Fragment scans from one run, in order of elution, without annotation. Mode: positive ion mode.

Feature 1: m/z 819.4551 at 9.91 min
{519.441, 75.9}; {520.445, 36.4}; {521.457, 100.0}; {522.460, 46.9}; {545.457, 28.3}; {547.472, 31.2}; {573.488, 30.3}; {575.504, 24.3}; {601.519, 77.1}; {602.522, 50.5}

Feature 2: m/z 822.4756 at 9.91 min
{520.441, 40.6}; {521.449, 71.6}; {522.456, 100.0}; {523.460, 83.3}; {524.467, 49.2}; {525.473, 31.2}; {547.466, 31.7}; {576.498, 45.0}; {603.527, 50.7}; {604.529, 60.8}

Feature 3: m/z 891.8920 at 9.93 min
{576.513, 29.4}; {577.524, 51.8}; {578.522, 100.0}; {579.528, 53.3}; {580.526, 35.7}; {591.499, 24.1}; {592.501, 28.5}; {617.520, 42.8}; {618.516, 62.1}; {874.745, 48.2}

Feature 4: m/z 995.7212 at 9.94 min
{116.969, 8.6}; {195.036, 100.0}; {650.521, 8.4}; {674.522, 8.1}; {907.736, 12.3}; {977.812, 3.5}; {978.738, 3.7}; {978.772, 3.7}; {978.822, 4.3}; {995.726, 39.5}

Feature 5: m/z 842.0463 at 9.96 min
{262.255, 72.6}; {263.233, 36.4}; {263.257, 100.0}; {264.263, 67.7}; {265.273, 27.4}; {563.492, 66.5}; {586.584, 27.1}; {587.582, 27.2}; {812.664, 31.9}; {823.728, 32.2}

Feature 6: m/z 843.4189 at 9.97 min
{495.442, 13.0}; {545.452, 17.3}; {547.472, 100.0}; {571.471, 12.7}; {573.484, 15.2}; {576.495, 13.4}; {599.506, 64.6}; {601.525, 14.4}; {827.708, 21.2}; {827.739, 18.2}

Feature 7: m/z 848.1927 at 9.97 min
{547.469, 19.9}; {548.474, 65.8}; {549.479, 100.0}; {550.484, 76.5}; {574.488, 9.7}; {576.502, 9.0}; {600.507, 23.9}; {601.512, 56.7}; {602.513, 58.8}; {830.721, 50.6}

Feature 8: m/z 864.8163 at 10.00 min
{262.253, 21.8}; {509.457, 4.1}; {547.471, 2.3}; {561.489, 2.5}; {575.505, 2.0}; {577.518, 7.8}; {584.579, 18.7}; {605.546, 3.9}; {610.589, 2.1}; {864.814, 100.0}

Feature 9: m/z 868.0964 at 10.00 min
{262.253, 100.0}; {263.254, 35.3}; {263.273, 22.0}; {264.259, 39.0}; {552.517, 55.0}; {573.489, 30.0}; {579.524, 22.6}; {585.585, 30.3}; {587.589, 59.6}; {850.744, 30.4}

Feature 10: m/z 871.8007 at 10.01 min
{572.476, 13.7}; {573.487, 70.7}; {574.490, 100.0}; {575.503, 22.3}; {576.506, 37.5}; {597.488, 16.8}; {598.492, 35.4}; {599.503, 40.9}; {600.506, 76.1}; {854.731, 60.4}

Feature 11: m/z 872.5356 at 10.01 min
{573.486, 48.7}; {574.491, 100.0}; {575.496, 76.7}; {576.506, 31.7}; {598.492, 27.7}; {599.499, 37.7}; {600.508, 56.8}; {601.510, 42.6}; {854.731, 22.1}; {855.734, 48.6}

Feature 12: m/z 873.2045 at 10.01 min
{573.486, 33.8}; {574.491, 83.0}; {575.496, 100.0}; {576.507, 26.5}; {577.510, 25.9}; {598.491, 19.1}; {599.499, 34.5}; {600.508, 43.4}; {601.510, 53.3}; {855.734, 59.4}

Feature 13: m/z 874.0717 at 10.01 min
{574.491, 57.2}; {575.495, 100.0}; {576.499, 88.0}; {577.510, 32.0}; {578.512, 25.5}; {599.496, 31.4}; {600.503, 46.0}; {601.510, 47.8}; {602.514, 43.3}; {856.738, 79.5}

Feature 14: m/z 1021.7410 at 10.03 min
{116.971, 14.6}; {195.038, 100.0}; {577.526, 10.8}; {649.521, 34.4}; {655.496, 15.4}; {852.712, 13.1}; {933.729, 13.8}; {1003.452, 19.0}; {1003.827, 79.2}; {1021.745, 25.7}

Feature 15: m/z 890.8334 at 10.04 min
{262.252, 17.9}; {264.271, 2.5}; {575.502, 2.1}; {603.538, 7.0}; {608.581, 2.9}; {610.596, 18.2}; {617.513, 3.0}; {631.571, 1.5}; {855.732, 1.7}; {890.835, 100.0}

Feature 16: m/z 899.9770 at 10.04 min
{598.492, 5.1}; {599.501, 26.7}; {600.507, 72.8}; {601.511, 100.0}; {602.514, 86.4}; {603.527, 11.2}; {604.529, 8.5}; {864.744, 7.8}; {882.754, 78.3}; {896.922, 5.0}

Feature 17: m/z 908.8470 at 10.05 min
{287.236, 7.6}; {561.485, 10.3}; {587.504, 100.0}; {599.506, 15.9}; {611.503, 37.2}; {621.484, 16.2}; {623.505, 27.1}; {890.832, 14.1}; {891.742, 31.4}; {901.724, 55.1}

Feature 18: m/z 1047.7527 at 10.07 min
{116.968, 6.0}; {195.036, 100.0}; {599.502, 59.2}; {601.523, 6.8}; {623.499, 7.9}; {625.521, 15.8}; {649.518, 36.8}; {649.547, 5.3}; {651.554, 6.3}; {1047.745, 66.6}

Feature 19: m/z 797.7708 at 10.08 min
{496.444, 51.1}; {497.449, 73.0}; {498.451, 42.3}; {522.462, 56.7}; {523.463, 100.0}; {524.469, 84.7}; {551.495, 49.1}; {552.499, 49.2}; {579.526, 74.4}; {580.528, 70.3}

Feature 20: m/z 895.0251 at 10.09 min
{549.487, 100.0}; {573.488, 45.7}; {575.505, 72.6}; {577.521, 61.5}; {579.535, 95.7}; {593.513, 44.3}; {597.489, 49.3}; {621.487, 42.3}; {621.543, 43.6}; {877.731, 70.4}

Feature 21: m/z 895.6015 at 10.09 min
{549.490, 22.7}; {550.489, 35.8}; {578.525, 23.0}; {579.539, 19.9}; {597.488, 28.3}; {599.501, 100.0}; {613.480, 27.4}; {615.492, 20.1}; {878.734, 40.5}; {879.751, 24.4}

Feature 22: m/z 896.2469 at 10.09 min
{263.239, 3.4}; {337.273, 4.2}; {575.505, 7.2}; {597.488, 23.3}; {599.504, 100.0}; {601.520, 27.9}; {651.531, 3.8}; {861.726, 3.6}; {879.745, 55.9}; {893.933, 3.7}

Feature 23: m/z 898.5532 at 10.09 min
{576.509, 5.7}; {597.488, 6.4}; {598.492, 16.8}; {599.502, 49.6}; {600.507, 100.0}; {601.512, 87.0}; {602.522, 22.0}; {603.526, 16.9}; {880.746, 17.5}; {881.751, 57.3}

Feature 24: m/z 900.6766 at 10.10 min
{598.492, 8.4}; {599.495, 28.3}; {600.506, 64.5}; {601.510, 100.0}; {602.514, 95.7}; {603.519, 66.7}; {604.528, 17.2}; {605.541, 8.6}; {882.753, 17.8}; {883.755, 89.4}

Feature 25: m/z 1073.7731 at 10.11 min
{116.968, 6.0}; {152.991, 2.9}; {195.037, 100.0}; {1073.774, 53.9}

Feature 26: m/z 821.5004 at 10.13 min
{521.457, 15.0}; {522.460, 17.0}; {523.474, 69.0}; {524.477, 79.2}; {547.473, 75.2}; {548.477, 99.5}; {575.505, 66.1}; {576.509, 100.0}; {603.532, 9.7}; {604.541, 17.1}

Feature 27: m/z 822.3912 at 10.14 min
{522.459, 15.5}; {523.472, 47.5}; {524.477, 82.1}; {525.479, 13.9}; {547.473, 43.2}; {548.476, 100.0}; {549.482, 18.9}; {575.504, 38.3}; {576.507, 96.5}; {577.513, 19.6}

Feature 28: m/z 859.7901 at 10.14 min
{538.495, 18.7}; {560.471, 19.6}; {561.490, 64.5}; {562.492, 100.0}; {599.505, 29.4}; {600.507, 70.9}; {601.521, 25.1}; {602.524, 50.1}; {841.818, 50.9}; {842.732, 50.1}

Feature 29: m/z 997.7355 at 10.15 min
{116.969, 8.8}; {195.038, 100.0}; {337.275, 2.1}; {601.507, 2.1}; {649.526, 8.9}; {650.521, 15.8}; {980.753, 6.6}; {997.745, 47.1}

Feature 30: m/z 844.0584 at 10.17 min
{263.254, 65.9}; {527.483, 30.4}; {563.508, 31.4}; {586.584, 24.0}; {587.502, 64.1}; {587.583, 48.1}; {601.528, 89.2}; {614.609, 49.2}; {826.706, 38.0}; {829.736, 100.0}

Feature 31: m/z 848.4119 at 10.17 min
{547.473, 34.3}; {548.475, 72.4}; {549.487, 71.0}; {550.492, 100.0}; {573.488, 30.2}; {574.491, 72.6}; {575.498, 42.7}; {576.506, 62.6}; {601.520, 25.4}; {602.523, 74.8}

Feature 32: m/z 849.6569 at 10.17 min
{549.481, 76.9}; {550.488, 100.0}; {551.495, 89.7}; {552.498, 61.5}; {575.494, 72.0}; {576.501, 77.3}; {577.510, 57.0}; {578.514, 49.7}; {603.527, 56.6}; {604.530, 55.8}

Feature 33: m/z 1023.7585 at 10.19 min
{116.970, 8.3}; {134.981, 2.7}; {195.036, 100.0}; {935.739, 4.3}; {1023.751, 22.0}

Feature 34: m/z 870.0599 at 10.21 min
{262.248, 37.2}; {262.262, 64.3}; {264.257, 29.0}; {277.213, 26.4}; {575.525, 100.0}; {587.474, 38.5}; {599.515, 77.8}; {612.601, 49.1}; {613.479, 29.5}; {614.638, 19.7}

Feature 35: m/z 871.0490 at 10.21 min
{523.470, 100.0}; {549.491, 20.7}; {571.474, 17.4}; {573.490, 53.3}; {575.504, 36.1}; {597.486, 50.2}; {599.501, 39.6}; {601.523, 13.4}; {625.526, 32.1}; {853.730, 37.5}

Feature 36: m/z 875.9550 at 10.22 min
{575.501, 22.3}; {576.507, 61.0}; {577.511, 100.0}; {578.515, 78.5}; {600.509, 30.6}; {601.512, 62.0}; {602.515, 58.2}; {603.526, 6.8}; {604.531, 6.9}; {858.756, 55.1}

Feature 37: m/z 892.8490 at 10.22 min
{262.226, 0.6}; {262.254, 18.3}; {392.386, 1.0}; {610.590, 0.6}; {612.607, 20.3}; {877.720, 4.4}; {890.058, 0.9}; {892.849, 100.0}

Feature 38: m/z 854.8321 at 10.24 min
{262.254, 17.8}; {264.268, 1.7}; {378.378, 1.0}; {598.592, 22.3}; {600.604, 0.9}; {612.607, 0.9}; {852.114, 1.2}; {854.831, 100.0}

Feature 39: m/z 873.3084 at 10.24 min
{263.238, 3.3}; {573.488, 11.4}; {575.504, 100.0}; {576.509, 3.7}; {577.519, 7.5}; {599.504, 63.2}; {600.508, 2.4}; {601.520, 6.2}; {855.745, 21.8}

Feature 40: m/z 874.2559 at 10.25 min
{573.489, 5.7}; {574.492, 12.0}; {575.504, 53.4}; {576.508, 100.0}; {577.519, 4.6}; {578.523, 8.0}; {599.504, 28.9}; {600.507, 68.2}; {602.522, 6.9}; {856.747, 33.6}

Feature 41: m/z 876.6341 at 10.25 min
{575.501, 47.7}; {576.505, 92.4}; {577.511, 97.3}; {578.515, 100.0}; {579.516, 56.0}; {600.503, 49.4}; {601.514, 51.4}; {602.514, 76.0}; {603.518, 45.4}; {859.756, 44.3}

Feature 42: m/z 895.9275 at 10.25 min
{262.257, 61.2}; {263.257, 75.7}; {599.509, 59.1}; {601.523, 100.0}; {613.488, 66.4}; {614.617, 91.9}; {615.525, 39.3}; {615.623, 46.4}; {877.726, 49.0}; {878.726, 46.9}

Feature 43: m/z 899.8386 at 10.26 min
{263.238, 11.7}; {599.502, 73.2}; {600.506, 100.0}; {601.517, 92.5}; {602.521, 97.4}; {603.542, 18.2}; {604.533, 15.8}; {864.751, 19.0}; {882.759, 92.1}; {896.935, 8.2}

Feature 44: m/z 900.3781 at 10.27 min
{263.238, 3.5}; {339.290, 2.0}; {599.504, 33.7}; {600.507, 67.2}; {601.519, 56.4}; {602.522, 100.0}; {603.533, 4.0}; {604.537, 5.6}; {864.753, 4.1}; {882.763, 34.4}

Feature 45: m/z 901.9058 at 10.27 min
{599.502, 10.0}; {600.507, 42.3}; {601.512, 79.0}; {602.518, 100.0}; {603.526, 98.5}; {604.529, 82.3}; {605.542, 7.1}; {866.760, 7.7}; {884.770, 74.0}; {898.927, 6.3}

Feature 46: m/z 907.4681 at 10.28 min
{599.508, 16.5}; {600.509, 35.1}; {601.510, 75.2}; {601.551, 7.5}; {602.518, 90.5}; {603.526, 100.0}; {604.529, 80.7}; {605.541, 9.3}; {625.514, 13.8}; {889.768, 9.6}

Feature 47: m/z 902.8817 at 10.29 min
{600.507, 16.1}; {601.512, 49.2}; {602.517, 84.4}; {603.523, 100.0}; {604.530, 90.0}; {605.533, 63.0}; {606.545, 7.0}; {867.764, 7.1}; {885.772, 74.6}; {899.941, 5.3}

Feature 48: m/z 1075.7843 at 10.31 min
{116.970, 7.4}; {195.037, 100.0}; {1075.784, 79.6}

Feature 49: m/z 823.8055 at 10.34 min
{522.460, 7.3}; {523.473, 37.6}; {524.476, 63.8}; {549.489, 58.3}; {550.492, 100.0}; {551.503, 13.1}; {552.507, 25.2}; {577.520, 34.4}; {578.523, 75.3}; {606.555, 6.7}

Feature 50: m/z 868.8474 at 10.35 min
{262.254, 20.8}; {264.270, 3.3}; {392.391, 1.2}; {584.577, 0.6}; {586.591, 1.2}; {612.608, 22.4}; {614.623, 1.1}; {866.099, 1.0}; {868.849, 100.0}

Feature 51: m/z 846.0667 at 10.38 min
{548.484, 91.1}; {551.504, 19.6}; {575.509, 26.7}; {575.533, 100.0}; {577.519, 13.4}; {589.469, 40.5}; {589.493, 13.5}; {600.498, 54.5}

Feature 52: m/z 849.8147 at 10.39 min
{548.476, 5.7}; {549.488, 9.9}; {550.491, 17.8}; {551.504, 38.0}; {552.507, 59.7}; {575.504, 66.3}; {576.507, 100.0}; {577.518, 5.9}; {578.521, 10.9}; {604.538, 11.7}

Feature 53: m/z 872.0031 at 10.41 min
{263.254, 27.5}; {277.218, 17.8}; {575.503, 25.7}; {575.533, 37.6}; {577.515, 17.1}; {589.495, 39.0}; {600.495, 30.6}; {601.515, 69.3}; {615.497, 26.5}; {857.758, 100.0}

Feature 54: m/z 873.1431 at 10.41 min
{263.239, 3.7}; {313.273, 3.5}; {551.504, 15.6}; {571.476, 4.7}; {573.487, 15.0}; {575.502, 100.0}; {577.517, 12.7}; {599.504, 71.2}; {601.522, 18.7}; {855.740, 31.5}

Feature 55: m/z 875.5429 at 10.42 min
{575.504, 82.5}; {576.508, 87.2}; {577.519, 78.0}; {578.523, 83.5}; {601.520, 85.6}; {602.524, 100.0}; {603.535, 4.5}; {604.538, 5.2}; {857.761, 4.9}; {858.764, 18.1}

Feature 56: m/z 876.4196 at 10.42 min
{575.504, 47.4}; {576.508, 90.2}; {577.519, 48.1}; {578.523, 84.0}; {579.527, 5.6}; {601.520, 42.9}; {602.524, 100.0}; {603.529, 9.2}; {604.540, 4.8}; {858.763, 15.0}

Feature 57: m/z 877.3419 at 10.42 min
{575.501, 24.6}; {576.507, 80.0}; {577.513, 100.0}; {578.523, 75.8}; {579.526, 74.3}; {601.519, 19.6}; {602.522, 75.4}; {603.526, 98.3}; {604.535, 4.6}; {859.768, 19.7}

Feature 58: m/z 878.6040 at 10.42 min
{576.505, 47.8}; {577.511, 80.6}; {578.519, 100.0}; {579.523, 80.3}; {580.527, 62.2}; {581.533, 22.9}; {602.517, 37.4}; {603.527, 75.0}; {604.529, 88.0}; {605.533, 37.6}

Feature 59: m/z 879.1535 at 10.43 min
{576.507, 23.3}; {577.511, 64.5}; {578.516, 98.7}; {579.522, 100.0}; {580.529, 74.3}; {581.532, 44.6}; {603.524, 70.7}; {604.528, 90.0}; {605.532, 61.9}; {861.775, 24.4}

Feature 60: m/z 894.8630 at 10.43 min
{262.253, 10.9}; {264.269, 6.3}; {392.388, 1.5}; {597.487, 1.8}; {599.499, 1.2}; {612.609, 13.5}; {614.621, 4.9}; {614.653, 0.8}; {879.742, 11.8}; {894.864, 100.0}

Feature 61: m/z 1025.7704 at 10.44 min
{116.967, 10.3}; {195.036, 100.0}; {601.522, 14.4}; {603.543, 33.3}; {629.552, 9.4}; {651.539, 15.6}; {653.549, 22.2}; {879.580, 4.4}; {1007.855, 6.2}; {1025.779, 27.8}

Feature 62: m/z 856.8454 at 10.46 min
{264.270, 21.7}; {378.370, 1.5}; {509.498, 3.8}; {535.505, 3.2}; {599.500, 2.8}; {600.607, 19.0}; {601.519, 2.4}; {611.532, 1.9}; {839.763, 1.2}; {856.845, 100.0}

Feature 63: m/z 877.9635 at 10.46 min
{575.502, 12.4}; {576.507, 46.5}; {577.512, 87.0}; {578.518, 100.0}; {579.527, 75.7}; {580.529, 57.9}; {602.524, 40.7}; {603.527, 86.8}; {604.530, 79.1}; {860.770, 23.2}

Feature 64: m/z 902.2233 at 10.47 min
{263.238, 6.3}; {599.502, 27.1}; {600.506, 50.5}; {601.517, 82.8}; {602.520, 100.0}; {603.533, 76.4}; {604.536, 80.9}; {628.537, 7.1}; {866.767, 7.6}; {884.776, 40.8}

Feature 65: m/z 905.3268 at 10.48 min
{599.500, 11.9}; {600.502, 18.2}; {601.513, 37.1}; {602.518, 57.9}; {603.527, 73.2}; {604.532, 100.0}; {605.535, 84.6}; {606.544, 52.9}; {607.547, 33.1}; {887.790, 26.9}

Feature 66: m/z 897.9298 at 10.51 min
{575.502, 32.2}; {589.517, 96.6}; {591.532, 87.6}; {599.504, 33.8}; {600.508, 52.2}; {601.517, 100.0}; {603.531, 46.5}; {615.533, 53.1}; {617.548, 19.2}; {880.746, 23.2}

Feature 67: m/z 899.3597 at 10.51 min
{551.501, 10.3}; {577.518, 13.6}; {599.504, 61.9}; {600.514, 10.8}; {601.519, 100.0}; {602.520, 11.4}; {603.537, 16.1}; {625.520, 8.2}; {881.761, 30.8}; {882.751, 11.3}

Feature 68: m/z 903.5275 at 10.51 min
{600.508, 21.4}; {601.513, 43.6}; {602.523, 70.0}; {603.527, 100.0}; {604.536, 79.2}; {605.541, 70.8}; {606.547, 22.4}; {629.541, 11.7}; {885.779, 28.1}; {886.787, 20.6}

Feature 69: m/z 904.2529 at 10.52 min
{600.511, 10.9}; {601.514, 32.5}; {602.519, 56.8}; {603.527, 83.8}; {604.533, 100.0}; {605.542, 66.2}; {606.546, 59.2}; {629.539, 10.6}; {630.544, 10.5}; {886.786, 41.6}

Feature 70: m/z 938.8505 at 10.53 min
{577.518, 82.2}; {591.533, 100.0}; {603.533, 46.1}; {617.553, 88.9}; {627.535, 82.2}; {629.550, 45.3}; {639.533, 38.1}; {651.537, 35.5}; {653.551, 69.6}; {921.791, 40.4}

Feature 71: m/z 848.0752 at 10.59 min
{549.479, 69.9}; {550.496, 82.6}; {573.496, 51.0}; {574.484, 38.1}; {575.510, 52.5}; {576.505, 58.6}; {577.523, 64.5}; {601.527, 46.0}; {602.524, 100.0}; {830.739, 40.1}

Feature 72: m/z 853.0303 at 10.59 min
{550.491, 5.1}; {551.501, 18.4}; {552.507, 43.5}; {553.510, 44.2}; {577.519, 24.0}; {578.523, 84.0}; {579.526, 100.0}; {581.543, 2.0}; {606.553, 2.8}; {607.556, 4.0}

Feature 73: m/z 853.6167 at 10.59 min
{550.497, 4.6}; {551.496, 11.8}; {552.506, 33.3}; {553.509, 43.3}; {554.513, 22.3}; {577.519, 18.6}; {578.523, 58.7}; {579.527, 100.0}; {580.528, 51.1}; {608.558, 3.6}

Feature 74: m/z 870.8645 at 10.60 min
{264.268, 17.3}; {392.391, 2.0}; {573.488, 2.3}; {599.496, 1.8}; {614.506, 1.2}; {614.622, 21.4}; {853.715, 1.9}; {855.743, 5.5}; {868.072, 2.6}; {870.862, 100.0}

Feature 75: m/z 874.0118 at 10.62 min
{573.499, 8.7}; {574.489, 18.0}; {575.505, 54.8}; {576.508, 100.0}; {577.521, 10.8}; {599.506, 25.4}; {600.507, 64.0}; {602.521, 14.4}; {603.536, 11.5}; {856.744, 31.6}

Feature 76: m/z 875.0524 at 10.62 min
{263.235, 3.1}; {265.254, 2.1}; {575.504, 98.2}; {577.519, 85.7}; {601.519, 100.0}; {603.536, 7.4}; {857.760, 12.5}; {872.030, 2.2}

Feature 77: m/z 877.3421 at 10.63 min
{265.254, 2.2}; {575.505, 43.3}; {577.520, 100.0}; {579.535, 35.5}; {603.535, 92.3}; {604.540, 2.1}; {605.551, 2.5}; {859.774, 3.1}

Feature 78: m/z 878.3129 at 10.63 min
{575.504, 23.6}; {576.507, 44.9}; {577.519, 51.8}; {578.523, 99.3}; {579.535, 20.7}; {580.538, 37.4}; {603.535, 44.8}; {604.539, 100.0}; {606.553, 2.4}; {860.777, 4.1}

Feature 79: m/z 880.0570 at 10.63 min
{576.508, 24.2}; {577.512, 56.6}; {578.520, 85.4}; {579.526, 100.0}; {580.531, 91.2}; {581.542, 37.3}; {582.545, 28.8}; {604.539, 45.0}; {605.542, 93.6}; {606.546, 83.6}

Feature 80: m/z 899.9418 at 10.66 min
{578.518, 3.6}; {599.506, 29.9}; {600.503, 65.6}; {601.521, 57.2}; {602.523, 100.0}; {603.537, 6.1}; {617.515, 5.8}; {626.519, 4.4}; {882.764, 39.8}; {885.800, 5.9}

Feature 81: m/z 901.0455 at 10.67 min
{339.289, 2.1}; {579.534, 5.2}; {599.505, 12.2}; {601.520, 100.0}; {602.525, 2.6}; {603.535, 64.6}; {627.537, 3.2}; {865.768, 2.2}; {883.776, 17.8}

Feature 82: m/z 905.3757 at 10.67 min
{601.519, 14.6}; {602.523, 46.1}; {603.529, 75.3}; {604.538, 81.5}; {605.543, 100.0}; {606.554, 43.4}; {607.557, 47.1}; {630.554, 2.6}; {631.558, 3.6}; {887.797, 14.3}

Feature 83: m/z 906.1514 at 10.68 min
{601.519, 7.2}; {602.523, 33.0}; {603.527, 71.3}; {604.534, 93.3}; {605.541, 100.0}; {606.547, 97.9}; {607.557, 54.2}; {608.560, 42.5}; {888.801, 20.8}; {902.945, 5.0}

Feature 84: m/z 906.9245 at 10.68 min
{602.521, 15.7}; {603.527, 40.9}; {604.532, 75.0}; {605.539, 98.0}; {606.545, 100.0}; {607.552, 83.2}; {608.559, 46.3}; {609.563, 28.7}; {632.564, 4.4}; {889.802, 18.1}

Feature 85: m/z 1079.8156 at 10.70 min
{116.970, 6.2}; {195.036, 100.0}; {1079.819, 56.5}

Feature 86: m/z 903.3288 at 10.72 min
{265.253, 2.3}; {575.503, 2.7}; {577.518, 2.5}; {601.519, 46.8}; {603.535, 100.0}; {605.550, 42.9}; {629.551, 4.5}; {885.790, 6.7}

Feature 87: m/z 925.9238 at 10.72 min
{601.517, 66.3}; {603.533, 77.7}; {604.542, 23.1}; {615.534, 19.9}; {617.549, 100.0}; {619.565, 69.5}; {626.518, 17.2}; {628.540, 14.1}; {629.547, 19.7}; {908.778, 18.8}

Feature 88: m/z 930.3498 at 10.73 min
{580.538, 34.5}; {600.508, 34.7}; {602.522, 33.5}; {628.538, 59.7}; {629.552, 35.3}; {630.554, 74.6}; {631.566, 46.2}; {632.570, 100.0}; {656.570, 37.9}; {912.810, 70.6}

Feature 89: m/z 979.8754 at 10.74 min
{313.256, 10.5}; {631.567, 49.9}; {632.570, 100.0}; {633.583, 14.6}; {634.586, 29.4}; {650.522, 11.8}; {652.538, 15.2}; {678.551, 15.2}; {680.573, 14.7}; {962.819, 33.2}

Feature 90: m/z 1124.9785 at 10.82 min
{573.487, 9.7}; {575.506, 14.8}; {599.505, 12.5}; {601.519, 9.4}; {825.695, 11.1}; {827.712, 33.3}; {851.715, 16.0}; {853.728, 16.3}; {879.744, 9.2}; {1124.982, 100.0}

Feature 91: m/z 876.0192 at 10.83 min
{575.502, 45.5}; {576.508, 85.3}; {577.518, 47.5}; {578.522, 81.5}; {601.519, 43.8}; {602.524, 100.0}; {603.538, 4.7}; {604.539, 7.1}; {605.551, 3.3}; {858.764, 16.9}

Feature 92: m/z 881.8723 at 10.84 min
{577.519, 10.3}; {578.523, 45.7}; {579.527, 87.3}; {580.533, 100.0}; {581.541, 66.3}; {582.545, 49.5}; {605.551, 7.8}; {606.553, 40.2}; {607.557, 81.7}; {608.561, 73.7}

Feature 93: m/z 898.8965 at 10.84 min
{263.236, 2.4}; {264.269, 8.2}; {577.519, 4.3}; {599.503, 59.4}; {600.514, 3.7}; {601.518, 100.0}; {603.532, 4.2}; {614.623, 6.9}; {881.757, 33.2}; {898.896, 36.6}

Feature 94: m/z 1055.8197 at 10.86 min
{116.968, 5.8}; {134.977, 3.1}; {168.983, 2.0}; {195.036, 100.0}; {577.520, 2.8}; {577.564, 2.3}; {897.781, 8.1}; {909.826, 3.6}; {911.791, 2.9}; {1055.809, 97.4}

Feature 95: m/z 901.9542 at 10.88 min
{599.503, 4.9}; {600.506, 9.6}; {601.519, 49.1}; {602.523, 100.0}; {603.535, 31.9}; {604.537, 60.7}; {619.561, 2.6}; {628.537, 2.1}; {866.762, 2.8}; {884.777, 24.7}

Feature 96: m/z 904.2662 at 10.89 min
{575.503, 4.6}; {601.518, 10.9}; {602.522, 25.4}; {603.533, 71.5}; {604.537, 100.0}; {605.549, 39.3}; {606.551, 24.9}; {607.565, 11.4}; {631.566, 4.5}; {886.794, 9.1}

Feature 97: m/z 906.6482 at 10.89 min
{576.506, 10.3}; {603.534, 33.4}; {604.538, 94.0}; {605.543, 100.0}; {606.553, 81.4}; {607.558, 79.4}; {608.568, 26.3}; {609.571, 22.1}; {632.569, 11.7}; {633.573, 11.3}

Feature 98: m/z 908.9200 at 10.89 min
{578.517, 12.5}; {604.540, 27.7}; {605.543, 61.7}; {606.547, 93.7}; {607.554, 100.0}; {608.561, 77.1}; {609.567, 55.4}; {610.578, 17.0}; {611.581, 12.1}; {635.583, 11.8}

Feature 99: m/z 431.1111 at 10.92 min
{116.969, 22.0}; {134.978, 4.1}; {152.989, 2.4}; {195.036, 76.3}; {237.083, 100.0}; {431.110, 5.7}

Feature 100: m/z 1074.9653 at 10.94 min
{521.456, 9.7}; {523.471, 10.2}; {549.488, 8.6}; {575.503, 18.8}; {577.519, 7.9}; {603.534, 16.8}; {619.563, 14.2}; {801.697, 32.4}; {829.729, 12.8}; {1074.963, 100.0}

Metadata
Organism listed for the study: Homo sapiens/Rattus norvegicus
Sample: method: QTOF positive mode
Title: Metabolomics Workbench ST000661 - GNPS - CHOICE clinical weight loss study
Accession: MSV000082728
